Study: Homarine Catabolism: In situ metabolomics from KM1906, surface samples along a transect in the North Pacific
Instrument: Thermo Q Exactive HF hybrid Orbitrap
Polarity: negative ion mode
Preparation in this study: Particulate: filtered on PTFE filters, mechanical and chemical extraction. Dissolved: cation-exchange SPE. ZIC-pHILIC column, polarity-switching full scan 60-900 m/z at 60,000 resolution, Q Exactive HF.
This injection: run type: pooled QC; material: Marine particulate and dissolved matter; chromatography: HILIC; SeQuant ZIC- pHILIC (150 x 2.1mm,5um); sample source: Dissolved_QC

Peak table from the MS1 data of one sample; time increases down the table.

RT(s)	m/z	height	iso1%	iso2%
491	276.932	4.1e4	-	-
491	88.039	3.8e4	-	-
492	214.081	3.3e5	-	-
492	88.003	6.3e4	-	-
492	154.087	5.9e4	-	-
492	128.034	5.2e4	-	-
494	292.892	3.3e5	-	-
494	103.998	2.2e5	-	-
494	212.131	1.1e5	-	-
494	312.900	7.3e4	-	-
494	358.882	7.2e4	-	-
494	136.936	5.9e4	-	-
495	71.013	8.2e4	-	-
495	195.906	7.8e4	-	-
496	100.985	3.2e5	-	-
496	120.045	5.0e4	-	-
497	120.056	2.1e5	-	-
497	161.035	7.0e4	-	-
497	250.037	6.3e4	-	-
497	110.035	5.9e4	-	-
498	122.034	6.7e4	-	-
498	184.968	5.6e4	-	-
499	298.914	9.6e4	-	-
499	293.892	6.7e4	-	-
499	161.045	5.1e4	-	-
499	228.915	4.4e4	-	-
499	114.934	4.3e4	-	-
499	94.997	3.8e4	-	-
500	294.889	5.5e4	-	-
500	139.978	4.7e4	-	-
500	215.083	4.2e4	-	-
500	173.961	3.4e4	-	-
501	188.035	8.3e4	-	-
501	61.037	6.0e4	-	-
501	200.945	4.0e4	-	-
501	204.913	3.7e4	-	-
502	61.003	8.0e4	-	-
502	283.630	6.3e4	-	-
502	97.040	5.4e4	-	-
502	145.051	2.5e5	-	-
